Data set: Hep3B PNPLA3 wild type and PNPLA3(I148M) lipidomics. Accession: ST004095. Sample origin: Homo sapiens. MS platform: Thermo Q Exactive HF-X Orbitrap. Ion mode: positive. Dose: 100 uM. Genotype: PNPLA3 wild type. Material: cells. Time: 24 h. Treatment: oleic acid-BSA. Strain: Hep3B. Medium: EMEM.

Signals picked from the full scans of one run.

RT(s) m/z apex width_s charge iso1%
1306 651.606 3.7e6 5 1 42
1306 214.394 3.0e6 4 - -
1306 285.257 2.7e6 5 - -
1306 1975.877 2.7e6 4 - -
1306 255.210 2.6e6 6 - -
1306 221.226 2.4e6 5 - -
1306 205.195 1.9e6 7 - -
1306 207.211 1.7e6 4 - -
1306 235.242 1.6e6 6 - -
1306 327.304 1.5e6 7 - -
1306 496.421 1.3e6 22 - -
1306 271.242 1.3e6 7 - -
1306 231.211 1.1e6 7 - -
1306 669.602 1.1e6 4 - -
1306 218.872 1.0e6 4 - -
1306 302.790 1.0e6 7 - -
1306 509.474 7.0e5 12 - -
1306 330.062 6.7e5 4 - -
1307 217.195 4.2e6 7 1 24
1307 218.978 2.9e6 5 - -
1307 673.588 2.8e6 8 1 53
1307 219.089 2.2e6 5 - -
1307 218.866 1.8e6 5 3 64
1307 218.984 1.3e6 4 - -
1307 330.053 8.2e5 4 - -
1307 241.195 6.7e5 10 - -
1308 1305.350 1.7e6 4 - -
1308 1306.325 1.6e6 5 - -
1308 724.660 1.1e6 6 - -
1309 1345.250 6.6e6 5 1 99
1309 694.649 5.5e6 6 1 67
1309 663.453 4.2e6 17 - -
1309 1324.180 4.1e6 5 1 100
1310 1943.820 5.9e6 4 1 141
1310 998.909 2.8e6 4 1 64
1310 951.834 7.7e5 5 - -
1310 996.897 6.2e5 4 - -
1310 760.582 5.7e5 5 - -
1311 720.665 7.5e6 4 1 52
1311 1300.261 4.4e6 4 1 89
1311 1333.248 4.1e6 4 1 102
1311 419.315 3.4e6 11 - -
1311 926.821 6.2e5 4 - -
1311 1397.282 5.8e5 4 - -
1311 1341.299 5.5e5 4 - -
1312 1957.833 1.2e6 4 - -
1312 1005.856 8.6e5 6 - -
1312 1028.915 6.6e5 4 - -
1312 739.573 6.4e5 4 - -
1312 851.788 5.2e5 4 - -
1312 301.289 3.9e6 4 1 23
1312 1896.749 2.9e6 4 1 139
1312 1290.207 2.2e6 4 1 94
1312 1034.910 2.0e6 9 1 100
1312 210.306 1.9e6 4 - -
1312 664.456 1.8e6 24 1 26
1312 864.839 1.7e6 9 1 61
1312 993.935 1.5e6 4 - -
1312 210.417 1.3e6 4 - -
1312 210.194 1.3e6 4 - -
1312 1033.967 1.2e6 4 1 87
1312 878.812 9.7e5 8 - -
1312 1936.781 7.4e5 4 - -
1312 905.833 5.9e5 5 - -
1312 698.644 5.3e5 5 - -
1313 1272.154 3.0e6 4 1 95
1313 1937.781 1.4e6 4 - -
1313 730.659 1.3e6 50 - -
1313 273.185 1.0e6 22 - -
1313 438.379 8.8e5 193 - -
1313 739.703 8.8e5 36 - -
1313 1024.926 7.9e5 4 - -
1313 767.608 7.6e5 4 - -
1313 371.315 6.3e5 5 - -
1314 1036.925 6.3e6 8 1 73
1314 751.636 3.5e6 6 1 59
1314 1411.296 1.4e6 4 1 107
1314 1312.189 1.1e6 4 1 109
1314 713.653 7.5e5 7 - -
1314 591.571 7.1e5 4 - -
1314 659.513 5.8e5 20 - -
1315 1716.561 2.4e6 4 - -
1315 717.613 1.1e6 22 - -
1315 556.441 1.1e6 157 - -
1316 1007.840 6.7e6 5 1 70
1316 603.534 6.4e6 5 1 43
1316 1028.958 3.5e6 5 1 77
1316 977.905 3.4e6 5 1 74
1316 996.041 3.3e6 5 - -
1316 684.612 2.4e6 191 - -
1316 1027.940 2.4e6 4 - -
1316 997.058 2.4e6 5 - -
1316 246.723 1.5e6 6 - -
1316 1026.941 1.3e6 5 - -
1316 969.885 1.2e6 6 1 83
1316 246.730 1.2e6 6 - -
1316 702.538 1.1e6 141 - -
1316 246.974 8.8e5 5 - -
1316 686.657 8.0e5 9 - -
1316 701.655 7.6e5 5 - -
1316 667.662 7.6e5 17 - -
1316 674.619 6.1e5 15 - -
1316 385.329 5.9e5 11 - -
1317 659.598 1.2e6 8 1 58
1317 761.586 8.2e5 9 - -
1317 571.461 7.5e5 14 - -
1317 339.345 5.1e5 10 - -
1318 577.518 6.8e6 5 1 36
1318 952.242 2.4e6 5 - -
1318 961.805 1.7e6 4 - -
1318 953.233 1.7e6 5 - -
1318 943.866 1.2e6 5 - -
1318 1073.024 8.5e5 4 1 95
1318 218.211 8.5e5 19 - -
1318 240.226 8.3e5 5 - -
1318 960.331 8.0e5 5 - -
1318 302.795 5.9e5 6 - -
1319 981.823 6.7e6 6 1 64
1319 962.013 3.3e6 4 - -
1319 961.990 2.6e6 4 - -
1319 969.667 2.5e6 7 - -
1319 668.616 2.0e6 188 - -
1319 666.601 1.8e6 192 - -
1319 700.607 1.4e6 194 - -
1319 240.219 1.3e6 5 - -
1319 962.046 1.2e6 4 - -
1319 605.547 1.1e6 9 - -
1319 512.416 1.1e6 167 - -
1319 1909.715 1.1e6 4 1 55
1319 1004.948 1.0e6 3 - -
1319 452.394 8.9e5 192 - -
1319 400.320 7.3e5 7 - -
1319 408.368 6.2e5 123 - -
1319 852.797 5.3e5 12 - -
1320 1321.248 2.4e6 4 1 76
1320 371.367 2.1e6 4 - -
1320 551.502 1.9e6 4 1 34
1320 1296.237 1.6e6 4 - -
1320 633.581 1.4e6 7 - -
1320 384.325 1.1e6 189 - -
1320 905.833 1.0e6 4 - -
1320 1599.494 9.2e5 4 - -
1320 639.582 8.7e5 24 - -
1320 394.352 7.9e5 154 - -
1320 527.435 6.6e5 6 - -
1320 383.330 5.2e5 9 - -
1320 1877.742 2.2e6 7 1 166
1320 704.630 1.8e6 208 - -
1320 1027.916 8.4e5 6 - -
1320 290.269 7.7e5 31 - -
1321 1017.875 1.0e6 5 - -
1321 1005.857 7.5e5 6 - -
1321 468.389 7.1e5 193 - -
1321 1063.947 7.1e5 6 - -
1321 204.098 6.9e5 192 - -
1321 777.652 6.4e5 4 - -
1321 1690.546 6.2e5 4 - -
1321 724.513 5.6e5 5 - -
1321 645.627 5.6e5 11 - -
1322 743.677 1.0e6 11 - -
1322 943.292 8.6e5 6 - -
1322 926.577 8.2e5 9 - -
1322 371.357 6.4e5 6 - -
1322 944.308 6.3e5 5 - -
1322 927.567 5.7e5 4 - -
1323 955.808 2.7e6 9 1 67
1323 482.405 1.2e6 193 - -
1323 1851.724 1.0e6 7 - -
1323 935.772 7.6e5 6 - -
1324 991.913 3.1e6 7 1 50
1324 1852.728 2.0e6 6 1 68
1324 798.712 1.6e6 5 1 65
1324 282.279 1.2e6 192 - -
1324 760.692 7.6e5 12 - -
1324 935.971 6.8e5 4 - -
1325 1038.940 4.3e6 8 1 77
1325 1064.957 3.9e6 5 - -
1325 635.597 2.7e6 5 1 47
1325 579.532 8.2e5 9 - -
1325 732.549 7.0e5 192 - -
1325 1028.914 5.1e5 5 - -
1326 913.819 4.9e6 5 1 61
1326 665.598 3.7e6 193 - -
1326 929.792 1.2e6 5 1 80
1326 607.566 1.1e6 5 1 57
1326 549.487 9.1e5 6 - -
1326 1826.712 7.7e5 4 1 78
1326 690.646 5.3e5 5 - -
1327 746.562 7.4e5 22 - -
1327 1050.945 6.0e5 7 - -
1327 575.503 5.6e5 6 1 56
1328 1005.883 2.5e6 4 1 66
1328 1027.942 1.4e6 6 1 76
1328 1056.952 1.1e6 5 1 83
1328 663.639 8.5e5 22 - -
1328 211.133 7.9e5 190 - -
1328 1021.857 6.0e5 5 1 75
1328 994.914 5.3e5 10 1 73
1329 1295.234 1.6e6 5 1 83
1329 979.866 2.7e6 8 1 78
1329 1030.936 1.3e6 8 1 69
1329 995.839 7.4e5 8 1 83
1329 1361.280 6.2e5 4 1 89
1331 968.888 1.1e6 17 - -
1331 1026.941 9.2e5 9 - -
1332 1090.973 3.0e6 5 1 72
1332 1024.927 6.6e5 13 1 68
1332 1004.922 5.1e5 7 1 52
1333 675.627 7.8e5 8 1 51
1334 918.884 1.9e6 7 1 62
1335 313.143 1.3e6 34 1 21
1335 723.677 1.3e6 6 1 60
1335 878.812 1.2e6 4 - -
1335 420.318 9.2e5 32 - -
1335 256.263 8.5e5 148 - -
1335 215.179 8.4e5 5 - -
1335 849.773 6.0e5 59 - -
1335 217.195 5.7e5 5 - -
1336 1380.248 3.3e6 5 1 117
1336 1047.982 3.1e6 5 1 92
1336 1349.280 2.0e6 5 1 101
1336 725.687 1.9e6 70 - -
1336 1358.268 1.8e6 5 1 88
1336 257.226 1.6e6 4 - -
1336 243.211 1.5e6 5 - -
1336 391.283 1.3e6 17 1 28
1336 752.691 1.2e6 5 1 56
1336 953.850 1.2e6 10 1 54
1336 679.635 1.1e6 11 1 44
1336 259.242 9.5e5 5 - -
1336 287.273 9.4e5 5 - -
1336 1401.312 9.4e5 8 - -
1336 725.608 9.1e5 23 - -
1336 273.257 8.1e5 5 - -
1336 285.242 7.5e5 39 - -
1336 681.483 7.1e5 32 - -
1336 233.226 6.1e5 5 - -
1336 1432.325 5.5e5 4 - -
1336 1028.912 5.3e5 16 - -
1336 403.232 5.2e5 88 - -
1336 738.711 5.1e5 4 - -
1337 619.602 1.4e6 9 1 46
1337 1402.312 1.4e6 6 1 88
1337 1062.941 9.0e5 5 1 58
1337 565.566 8.5e5 182 - -
1337 1396.226 5.7e5 5 1 91
1338 892.868 5.2e6 5 1 64
1338 1694.576 2.8e6 4 1 43
1338 1693.572 1.6e6 5 - -
1338 722.681 1.1e6 5 - -
1339 922.878 6.8e6 5 1 63
1339 1070.968 6.7e6 4 1 77
1339 902.817 5.4e6 5 1 60
1339 1035.872 4.5e6 4 1 76
1339 876.801 4.2e6 11 - -
1339 1065.959 2.5e6 5 1 48
1339 748.696 2.1e6 5 1 60
1339 850.784 1.8e6 5 1 43
1339 874.785 1.2e6 31 1 82
1339 848.770 1.2e6 34 - -
1339 905.834 1.1e6 8 - -
1339 214.393 1.0e6 14 - -
1339 930.844 8.3e5 10 1 86
1339 637.624 7.9e5 175 - -
1339 1036.927 6.9e5 4 - -
1339 253.731 6.2e5 5 - -
1339 1054.973 5.4e5 5 - -
1339 824.768 5.2e5 21 - -
1339 703.626 5.8e6 193 - -
1339 715.660 4.7e6 5 1 49
1339 746.658 3.5e6 184 - -
1339 1986.837 2.7e6 4 1 68
1339 1056.990 1.8e6 4 1 85
1339 526.431 1.5e6 202 - -
1339 658.510 1.3e6 193 - -
1339 1024.464 1.3e6 5 - -
1339 1005.551 1.2e6 5 - -
1339 593.587 9.6e5 6 1 56
1339 1055.970 9.0e5 4 - -
1339 604.538 9.0e5 5 - -
1339 1006.541 8.6e5 6 - -
1339 1668.560 8.2e5 5 - -
1339 605.548 6.9e5 11 - -
1339 822.755 5.9e5 9 - -
1339 743.640 5.5e5 22 - -
1339 927.830 5.2e5 4 - -
1340 1044.953 6.8e6 4 1 70
1340 1009.855 3.9e6 11 - -
1340 1959.819 1.7e6 4 1 117
1340 866.852 1.6e6 4 1 59
1340 998.082 1.3e6 9 - -
1340 979.897 1.2e6 9 - -
1340 504.041 1.1e6 47 - -
1340 352.245 1.0e6 12 - -
1340 980.885 8.7e5 8 - -
1340 999.099 8.3e5 9 - -
1340 512.301 7.4e5 187 - -
1340 615.487 5.4e5 181 - -
1341 1040.955 3.8e6 12 - -
1341 1011.859 1.4e6 11 - -
1341 1031.973 1.1e6 13 - -
1342 661.613 6.3e5 6 - -
1343 774.712 7.0e6 4 1 65
1343 383.367 2.0e6 6 1 31
1343 1427.329 1.2e6 10 1 104
1343 747.660 9.9e5 184 - -
1343 1005.857 8.3e5 38 1 90
1343 215.179 5.9e5 4 - -
1344 1975.881 6.4e6 4 1 150
1344 670.649 5.0e6 5 1 50
1344 1306.238 2.8e6 5 1 105
1344 1328.219 2.5e6 5 1 103
1344 1363.295 1.3e6 6 1 117
1344 1980.838 1.1e6 4 1 166
1344 287.273 6.3e5 4 - -
1344 739.573 6.0e5 21 - -
1344 257.226 5.0e5 4 - -
1345 1641.542 1.6e6 6 1 125
1345 537.535 9.2e5 191 - -
1345 1646.495 6.3e5 5 1 133
1345 727.672 6.1e5 15 - -
1345 247.242 5.2e5 4 - -
1345 1101.054 5.0e5 5 - -
1346 603.534 2.8e6 5 1 44
1346 1010.858 2.8e6 11 - -
1346 247.227 5.8e5 11 - -
1346 708.608 5.5e5 186 - -
1346 1012.863 5.4e5 9 - -
1347 689.643 5.3e6 8 1 58
1347 995.887 3.8e6 11 1 25
1347 1012.925 2.1e6 6 1 73
1347 1960.824 1.9e6 5 1 81
1347 1615.528 6.9e5 5 1 119
1347 944.901 6.0e5 6 - -
1347 740.705 5.2e5 31 - -
1347 1933.801 1.8e6 4 1 153
1347 214.396 8.2e5 5 - -
1348 1018.936 6.8e6 5 1 77
1348 577.518 3.1e6 5 1 45
1348 1907.787 1.9e6 4 1 133
1348 1092.988 6.4e5 6 1 105
1348 1067.973 5.9e5 16 - -
1349 663.628 3.2e6 6 1 51
1349 760.583 1.2e6 184 - -
1349 1027.911 1.1e6 168 - -
1349 954.231 9.5e5 7 - -
1349 971.710 9.2e5 5 - -
1349 955.222 6.2e5 5 - -
1349 972.725 6.0e5 8 - -
1349 786.600 5.5e5 68 - -
1350 1028.959 5.1e6 6 1 76
1350 906.885 9.8e5 5 1 62
1350 1882.776 7.7e5 3 1 50
1351 941.850 4.8e6 5 1 65
1351 992.920 2.6e6 4 1 50
1351 957.825 1.4e6 5 1 59
1351 800.726 9.0e5 5 1 56
1351 551.503 8.6e5 6 1 49
1355 760.689 7.2e5 13 - -
1355 996.932 6.7e5 5 1 66
1357 1000.902 5.9e5 154 - -
1357 998.891 5.1e5 7 1 85
1358 1058.968 8.1e5 5 1 84
1359 1007.899 1.7e6 7 1 77
1359 1023.873 5.3e5 4 1 78
1360 750.712 1.8e6 5 - -
1360 703.654 9.4e5 102 1 30
1360 603.534 6.2e5 6 1 40
1361 946.916 2.8e6 5 1 67
1361 1047.928 1.7e6 6 1 68
1361 1032.952 7.8e5 6 1 89
1361 1099.000 7.2e5 6 1 81
1361 1483.390 6.4e5 4 1 111
1361 1063.902 5.2e5 6 1 63
1362 981.883 1.5e6 6 1 64
1362 1069.986 1.2e6 6 1 75
1362 1263.186 9.4e5 6 1 109
1362 1068.988 6.5e5 13 - -
1363 647.633 1.4e6 8 1 49
1363 546.285 7.9e5 187 - -
1364 920.900 6.1e6 6 1 66
1364 925.855 7.0e5 6 1 54
1365 950.911 6.5e6 6 1 66
1365 621.619 8.8e5 9 1 58
1365 1092.989 5.9e5 7 1 86
1366 729.659 2.2e6 195 - -
1366 1212.990 9.8e5 6 1 79
1366 760.676 7.3e5 27 - -
1367 1436.310 2.0e6 6 1 107
1367 751.710 1.0e6 7 1 46
1367 780.722 8.3e5 6 1 64
1367 1076.014 6.9e5 6 1 93
1367 257.226 5.2e5 5 - -
1368 894.884 1.7e6 6 1 68
1368 1457.375 8.0e5 9 1 120
1369 750.712 1.1e6 6 - -
1369 776.727 7.4e5 5 1 51
1372 1021.913 5.8e6 6 1 65
1373 1072.983 2.7e6 6 1 75
1373 1037.887 1.9e6 6 1 70
